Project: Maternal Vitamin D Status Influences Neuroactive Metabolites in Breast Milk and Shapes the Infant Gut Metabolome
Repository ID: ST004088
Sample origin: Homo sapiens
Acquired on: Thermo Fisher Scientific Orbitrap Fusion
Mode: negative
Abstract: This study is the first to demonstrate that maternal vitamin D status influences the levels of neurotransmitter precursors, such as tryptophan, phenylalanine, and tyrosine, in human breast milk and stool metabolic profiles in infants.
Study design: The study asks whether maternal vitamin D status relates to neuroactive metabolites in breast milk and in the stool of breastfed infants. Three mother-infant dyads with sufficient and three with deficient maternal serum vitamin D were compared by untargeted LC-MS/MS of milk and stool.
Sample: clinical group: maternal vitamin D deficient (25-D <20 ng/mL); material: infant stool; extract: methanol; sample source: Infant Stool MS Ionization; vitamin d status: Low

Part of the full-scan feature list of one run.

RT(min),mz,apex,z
6.28,158.0823,1.2e5,-
6.29,145.0506,3.2e4,-
6.30,145.9308,1.0e5,-
6.30,103.0400,2.6e4,-
6.32,145.0506,4.0e4,-
6.34,121.0294,4.1e4,-
6.34,188.9129,2.5e4,-
6.35,158.0823,1.2e5,-
6.35,129.0557,9.7e4,-
6.35,117.9286,8.0e4,-
6.35,231.8948,2.9e4,-
6.36,250.0582,7.6e4,-
6.37,112.9855,3.4e4,-
6.41,232.9027,4.6e4,-
6.42,145.9308,1.0e5,-
6.42,147.0298,3.5e4,-
6.43,112.9855,3.9e4,-
6.45,202.0715,2.1e4,-
6.49,207.9312,1.0e5,-
6.49,147.0298,3.1e4,-
6.49,103.0400,2.6e4,-
6.51,121.0294,4.4e4,-
6.54,158.0823,1.3e5,-
6.55,145.0506,3.5e4,-
6.56,421.1826,2.2e4,-
6.58,207.9311,1.0e5,-
6.58,114.9340,3.2e4,-
6.60,129.0557,1.0e5,-
6.61,115.0400,2.6e4,-
6.63,131.0713,7.3e4,-
6.63,144.0666,5.9e4,-
6.64,112.9855,3.8e4,-
6.64,162.9824,3.0e4,-
6.65,202.0848,2.7e4,-
6.66,161.0456,4.3e4,-
6.66,236.9295,3.0e4,-
6.67,129.0557,1.0e5,-
6.67,103.0400,2.5e4,-
6.68,158.0823,1.2e5,-
6.68,145.0506,3.7e4,-
6.69,117.9287,6.7e4,-
6.69,202.0847,2.1e4,-
6.70,322.8976,3.6e4,-
6.70,147.0299,2.5e4,-
6.73,145.9308,1.0e5,-
6.73,125.0356,3.7e4,-
6.73,114.9340,3.2e4,-
6.74,202.0712,2.5e4,-
6.76,158.0823,1.2e5,-
6.76,202.0715,2.1e4,-
6.77,188.0565,5.4e4,-
6.77,114.9340,2.8e4,-
6.78,129.0557,9.6e4,-
6.78,133.0506,8.3e4,-
6.81,207.9312,1.1e5,-
6.84,191.0197,5.1e4,-
6.84,145.0506,4.9e4,-
6.85,207.9311,1.0e5,-
6.85,190.0721,2.7e4,-
6.88,121.0294,4.4e4,-
6.91,202.0715,2.6e4,-
6.92,129.0557,9.8e4,-
6.92,146.9386,5.9e4,-
6.92,123.9464,2.2e4,-
6.94,112.9855,3.5e4,-
6.94,145.0506,5.7e4,-
6.98,144.0666,6.5e4,-
6.99,129.0557,9.3e4,-
6.99,114.9340,3.0e4,-
7.01,371.9894,5.3e4,-
7.02,114.9340,2.9e4,-
7.03,169.9927,2.1e4,-
7.04,145.0506,6.1e4,-
7.04,121.0294,4.4e4,-
7.04,112.9855,3.8e4,-
7.04,274.0763,3.6e4,-
7.05,103.0400,2.4e4,-
7.05,187.1088,2.1e4,-
7.08,144.0666,6.3e4,-
7.08,133.0506,4.7e4,-
7.11,145.9308,9.9e4,1
7.12,144.0666,7.4e4,-
7.15,129.0557,1.1e5,-
7.15,115.0400,2.7e4,-
7.16,146.9386,5.8e4,-
7.17,121.0294,3.8e4,-
7.18,145.0506,5.5e4,-
7.21,145.9308,9.9e4,-
7.21,117.9286,6.5e4,-
7.22,144.0666,7.8e4,-
7.24,145.0506,5.0e4,-
7.25,207.9312,1.1e5,-
7.26,112.9855,3.9e4,-
7.26,202.0716,2.5e4,-
7.27,202.0844,2.1e4,-
7.28,145.9308,1.1e5,-
7.29,131.0713,7.0e4,-
7.30,117.9286,6.3e4,-
7.31,158.0824,1.2e5,-
7.34,146.9386,6.5e4,-
7.35,129.0557,9.8e4,-
7.35,162.9824,2.8e4,-
7.36,145.9308,1.0e5,-
7.36,144.0666,8.2e4,-
7.36,158.0823,1.3e5,-
7.38,129.0557,1.0e5,-
7.38,133.0506,3.9e4,-
7.40,115.0400,2.8e4,-
7.41,292.1038,5.8e4,-
7.42,121.0294,4.6e4,-
7.45,129.0557,1.0e5,-
7.45,144.0666,8.1e4,-
7.45,131.0713,7.3e4,-
7.47,117.0556,3.0e4,-
7.53,216.0877,4.7e4,1
7.54,133.0506,3.7e4,-
7.54,115.0400,3.2e4,-
7.54,129.0557,1.0e5,-
7.54,145.0506,3.5e4,-
7.55,117.0192,1.3e5,-
7.56,112.9855,3.6e4,-
7.56,114.9340,2.3e4,-
7.59,144.0666,6.4e4,-
7.60,121.0294,4.3e4,1
7.61,129.0557,9.6e4,-
7.62,202.0845,2.5e4,-
7.62,352.8532,1.2e5,1
7.64,117.0194,1.2e5,-
7.64,115.0400,2.8e4,-
7.67,207.9312,1.1e5,-
7.68,145.0506,3.7e4,1
7.70,129.0557,1.1e5,-
7.71,112.9855,3.8e4,-
7.71,145.0506,3.3e4,-
7.72,145.9308,1.0e5,-
7.74,191.0198,3.9e4,-
7.75,117.9286,5.5e4,-
7.76,144.0666,6.0e4,-
7.76,121.0294,4.1e4,-
7.76,145.0506,4.1e4,-
7.76,114.9340,2.6e4,-
7.77,129.0557,1.1e5,-
7.77,145.9308,9.8e4,1
7.79,117.0192,1.1e5,-
7.80,145.0506,4.1e4,-
7.82,115.0400,2.7e4,-
7.83,133.0506,3.1e4,-
7.83,177.0405,2.9e4,-
7.84,207.9312,1.1e5,-
7.84,117.9286,5.1e4,-
7.84,112.9855,3.6e4,-
7.85,146.9386,7.1e4,-
7.86,158.0823,1.3e5,-
7.87,145.9308,1.0e5,-
7.87,202.0713,2.1e4,-
7.87,145.0506,3.6e4,-
7.88,117.9286,5.1e4,-
7.90,144.0666,6.2e4,-
7.90,121.0294,3.9e4,-
7.91,129.0557,1.0e5,-
7.91,117.9286,5.3e4,-
7.91,117.0556,3.1e4,-
7.91,114.9340,2.1e4,-
7.93,158.0823,1.4e5,-
7.93,144.0666,5.7e4,-
7.93,121.0294,4.3e4,-
7.93,103.0400,2.3e4,-
7.94,202.0715,2.6e4,-
7.95,309.8562,2.6e4,-
7.98,145.9308,9.9e4,-
7.99,187.1088,3.2e4,-
8.00,117.0192,9.9e4,-
8.00,112.9855,3.7e4,-
8.01,133.0506,3.2e4,-
8.02,117.9286,5.3e4,-
8.02,129.0557,1.0e5,-
8.04,145.0506,3.9e4,-
8.04,498.7840,2.0e4,-
8.06,202.0715,2.7e4,-
8.07,115.0400,2.7e4,-
8.08,181.0367,3.9e4,-
8.08,129.0557,1.0e5,-
8.08,103.0400,2.3e4,-
8.10,115.0400,2.8e4,-
8.11,117.9286,5.2e4,-
8.12,158.0823,1.4e5,-
8.12,129.0557,1.0e5,-
8.12,174.9561,2.8e4,-
8.15,310.0237,2.4e4,-
8.16,131.0713,6.3e4,-
8.16,121.0294,4.4e4,-
8.17,129.0557,9.7e4,-
8.18,103.0400,2.2e4,-
8.19,115.0400,2.8e4,-
8.20,133.0506,3.1e4,-
8.22,129.0557,1.0e5,-
8.24,190.9285,1.1e5,1
8.24,202.0846,2.3e4,-
8.24,188.9129,2.2e4,-
8.27,145.0506,3.6e4,-
8.33,114.9340,2.2e4,-
8.33,144.0666,5.5e4,-
8.33,117.9286,4.8e4,-
8.33,145.0506,4.0e4,-
8.36,131.0713,6.7e4,-
8.36,103.0400,2.3e4,-
8.36,145.9308,9.3e4,1
8.36,307.8558,5.6e4,-
8.38,260.0235,1.2e5,-
8.38,117.0556,2.9e4,-
8.39,121.0294,4.3e4,-
8.40,328.0705,2.9e4,-
8.41,147.0662,6.5e4,-
8.41,144.0666,6.0e4,-
8.45,147.0662,1.1e5,-
8.46,117.0192,9.6e4,-
8.47,131.0713,7.0e4,-
8.47,202.0843,2.3e4,-
8.48,145.9308,8.8e4,1
8.48,117.9286,4.8e4,-
8.51,144.0666,5.3e4,-
8.52,190.9285,1.0e5,-
8.52,207.9312,9.3e4,-
8.54,121.0294,4.3e4,-
8.55,117.9286,4.2e4,-
8.55,165.0418,3.3e4,1
8.57,145.0506,4.4e4,-
8.57,454.1830,3.2e4,-
8.58,129.0557,1.0e5,-
8.58,121.0294,4.1e4,-
8.58,202.0845,2.3e4,-
8.59,158.0823,1.2e5,-
8.60,112.9855,3.6e4,-
8.60,365.1350,3.2e4,-
8.61,115.0400,2.9e4,-
8.62,133.0506,2.6e4,-
8.63,144.0666,5.5e4,-
8.65,117.0192,9.2e4,-
8.65,103.0400,2.5e4,-
8.66,158.0823,1.3e5,-
8.66,148.0699,6.8e4,-
8.66,117.9286,4.2e4,-
8.67,145.9308,8.2e4,-
8.69,103.0400,2.6e4,-
8.72,158.0823,1.2e5,-
8.72,103.0400,2.8e4,-
8.73,146.9386,5.3e4,-
8.73,202.0845,2.3e4,-
8.76,129.0557,9.7e4,-
8.76,145.0506,3.7e4,-
8.79,145.9308,6.9e4,-
8.79,144.0666,6.1e4,-
8.79,121.0294,3.7e4,-
8.80,112.9855,3.3e4,-
8.81,145.0506,3.9e4,-
8.81,115.0400,2.8e4,-
8.82,121.0294,4.1e4,-
8.83,245.9833,7.0e4,1
8.84,207.9312,7.3e4,-
8.84,117.9286,3.6e4,-
8.84,103.0400,3.4e4,-
8.85,129.0557,9.6e4,-
8.85,131.0713,6.0e4,-
8.88,202.0716,2.5e4,-
8.91,246.9912,8.2e4,-
8.91,121.0294,4.1e4,-
8.91,103.0400,3.4e4,-
8.92,129.0557,1.0e5,-
8.93,117.0192,8.0e4,-
8.93,131.0713,6.3e4,-
8.96,348.0509,4.5e4,-
8.96,379.1719,3.0e4,1
8.97,121.0294,3.8e4,-
8.97,149.0705,2.4e4,-
9.00,129.0557,1.0e5,-
9.00,145.0506,3.8e4,-
9.01,112.9855,3.1e4,-
9.03,144.0666,5.0e4,-
9.04,464.1885,3.0e4,-
9.04,202.0845,2.2e4,-
9.05,103.0400,3.4e4,-
9.05,145.0506,3.4e4,-
9.05,202.0716,2.4e4,-
9.07,411.0620,3.3e4,-
9.07,158.0823,1.3e5,-
9.07,117.9286,3.4e4,-
9.08,144.0666,5.3e4,-
9.08,117.0556,2.4e4,-
9.09,121.0294,4.0e4,-
9.11,146.9386,4.3e4,-
9.13,103.0400,3.4e4,-
9.14,148.0698,1.1e5,-
9.14,145.0506,3.4e4,-
9.14,117.9286,3.4e4,-
9.14,115.0400,2.8e4,-
9.14,530.1359,2.4e4,-
9.15,312.0023,2.5e4,-
9.17,103.0400,2.8e4,-
9.18,145.0506,3.5e4,-
9.18,112.9855,3.3e4,-
9.19,158.0823,1.2e5,-
9.19,146.9386,4.5e4,-
9.19,474.0731,5.6e4,1
9.19,429.0753,4.2e4,1
9.19,428.0675,3.5e4,-
9.20,308.9941,1.0e5,-
9.20,164.0717,6.2e4,-
9.20,354.9993,4.7e4,-
9.22,310.0019,1.2e5,-
9.22,131.0713,6.7e4,-
9.24,115.0400,2.7e4,-
9.25,158.0823,1.3e5,-
9.27,121.0294,4.2e4,-
9.28,133.0506,2.2e4,-
9.28,117.0193,8.6e4,-
9.28,131.0713,6.4e4,-
9.28,145.0506,3.5e4,1
9.28,112.9855,3.5e4,-
9.28,103.0400,2.5e4,-
9.29,162.9824,3.0e4,-
9.29,202.0842,2.3e4,-
9.30,117.0556,2.8e4,-
9.31,121.0294,3.6e4,-
9.31,145.0506,3.7e4,-
9.32,131.0713,6.5e4,-
9.32,112.9855,3.2e4,-
9.33,145.9308,7.5e4,-
9.34,121.0294,3.9e4,-
9.34,202.0844,2.0e4,-
9.36,117.0193,7.6e4,-
9.36,121.0294,3.7e4,-
9.37,112.9855,3.1e4,-
9.37,144.0666,5.8e4,-
9.38,145.0506,3.3e4,-
9.40,121.0294,3.9e4,-
9.40,117.9286,3.5e4,-
9.41,117.0556,2.8e4,-
9.42,129.0557,9.5e4,-
9.42,145.0506,4.0e4,-
9.42,103.0400,2.3e4,-
9.44,158.0823,1.3e5,-
9.44,129.0557,9.4e4,-
9.44,115.0400,2.6e4,-
9.46,131.0713,6.8e4,-
9.46,112.9855,3.3e4,-
9.49,363.1770,7.0e4,-
9.49,117.9286,3.5e4,-
9.50,162.9824,2.7e4,-
9.52,144.0666,5.3e4,-
9.52,147.0663,1.4e5,-
9.53,145.9308,9.0e4,-
9.53,207.9312,8.1e4,-
9.54,145.0506,3.5e4,-
9.55,158.0824,1.3e5,-
9.55,117.0193,7.3e4,-
9.56,121.0295,4.0e4,-
9.57,103.0400,2.4e4,-
9.58,129.0557,1.1e5,-
9.59,145.0506,3.5e4,-
9.60,144.0666,5.7e4,-
9.61,115.0400,2.3e4,-
9.62,147.0663,9.6e4,-
9.62,207.9312,7.5e4,-
9.63,117.0193,7.1e4,-
9.63,146.9386,6.4e4,-
9.63,145.0506,3.3e4,-
9.64,121.0294,3.9e4,-
9.64,112.9855,3.4e4,-
9.66,117.9286,3.0e4,-
9.67,129.0557,9.8e4,-
9.67,162.9824,2.9e4,-
9.67,202.0844,2.3e4,-
9.68,145.0506,3.8e4,-
9.68,115.0400,2.7e4,-
9.69,146.9386,6.0e4,-
9.69,147.0663,8.6e4,-
9.69,103.0400,2.4e4,-
9.71,117.9286,3.3e4,-
9.71,131.0713,6.1e4,-
9.71,145.0506,3.6e4,-
9.72,117.0556,2.8e4,-
9.74,158.0823,1.3e5,-
9.74,112.9855,3.3e4,-
9.75,202.0845,2.1e4,-
9.78,117.9286,3.6e4,-
9.78,129.0557,1.0e5,-
9.78,121.0294,3.8e4,-
9.79,207.9312,8.4e4,-
9.80,181.0367,1.1e5,-
9.80,349.1613,2.4e4,-
9.81,103.0400,2.1e4,-
9.81,146.9386,6.3e4,-
9.81,115.0400,2.7e4,-
9.82,144.0666,5.9e4,-
9.82,117.9286,3.2e4,-
9.83,129.0557,9.9e4,-
9.83,121.0294,4.1e4,-
9.84,115.0400,2.8e4,-
9.85,117.9286,3.2e4,-
9.86,131.0713,6.3e4,-
